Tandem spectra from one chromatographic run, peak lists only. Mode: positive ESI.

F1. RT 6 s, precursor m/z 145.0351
strong (>30%): 84.960 122.019
medium (5-30%): 62.929 97.008 102.970 120.981 121.966
weak (<5%): 56.965 85.963 100.112 103.955 116.972 116.997 118.967 135.008 138.992

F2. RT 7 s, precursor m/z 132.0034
strong (>30%): 72.937 99.003 113.964 122.019
medium (5-30%): 71.930 86.096 88.004 89.940 90.903 90.948 97.008 107.950 108.958 125.961
weak (<5%): 98.007

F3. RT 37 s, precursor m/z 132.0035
strong (>30%): 72.937 86.096 99.003 122.019
medium (5-30%): 90.903 90.948 97.008 113.964
weak (<5%): 69.070 88.004 90.055 107.950 108.958 125.961

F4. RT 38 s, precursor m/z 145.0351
strong (>30%): 84.960 122.019
medium (5-30%): 97.008 102.970 120.981 121.966
weak (<5%): 56.965 85.963 100.112 104.008 116.997 126.091 135.007 138.991

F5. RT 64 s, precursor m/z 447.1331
strong (>30%): 261.054 279.065
medium (5-30%): 217.065 235.076 249.061 316.060 402.114 430.106 447.132
weak (<5%): 91.946 192.034 262.056

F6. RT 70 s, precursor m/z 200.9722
strong (>30%): 128.951 131.974 146.961 149.985 155.975 176.980 177.956
medium (5-30%): 58.961 135.945 159.969 177.979 184.075 194.991 200.972

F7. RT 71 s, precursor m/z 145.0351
strong (>30%): 84.960 122.019
medium (5-30%): 97.008 102.970 120.981 121.966
weak (<5%): 56.965 62.929 85.963 135.007 145.035

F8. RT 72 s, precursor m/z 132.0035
strong (>30%): 72.937 86.096 99.003 122.019
medium (5-30%): 90.948 97.008 108.958 113.964 125.961
weak (<5%): 71.930 88.004 88.023 90.903 107.950

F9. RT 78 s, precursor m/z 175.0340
strong (>30%): 106.992 125.002 175.034
medium (5-30%): 70.065 97.008 119.002 151.938 158.003

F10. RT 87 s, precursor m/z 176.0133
strong (>30%): 106.992 125.002
medium (5-30%): 55.935 97.008 125.961 128.950 135.945 146.962 153.956 158.002 176.014
weak (<5%): 88.968 151.937

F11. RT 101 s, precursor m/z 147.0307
strong (>30%): 123.964 124.015
medium (5-30%): 64.928 88.953 97.007 122.019 142.026
weak (<5%): 84.044 84.080 84.960 86.964 87.956 105.954 106.964 120.023 121.008 123.023 130.008 147.031

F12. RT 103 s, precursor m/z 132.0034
strong (>30%): 72.937 99.003 122.019
medium (5-30%): 86.096 90.948 97.008 108.958 113.964
weak (<5%): 90.903 107.950 125.961

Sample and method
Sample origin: Homo sapiens
Acquired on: Q Exactive
Preparation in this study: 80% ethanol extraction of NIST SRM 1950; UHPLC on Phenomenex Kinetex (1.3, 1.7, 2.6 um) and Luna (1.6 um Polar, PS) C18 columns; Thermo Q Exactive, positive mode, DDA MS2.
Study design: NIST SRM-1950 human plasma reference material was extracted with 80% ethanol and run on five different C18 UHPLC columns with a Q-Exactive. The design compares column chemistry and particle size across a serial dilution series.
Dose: dilution factor 5
Extract: 80% ethanol
Material: serum (NIST SRM 1950)
Method: Kinetex 2.6 um C18
Data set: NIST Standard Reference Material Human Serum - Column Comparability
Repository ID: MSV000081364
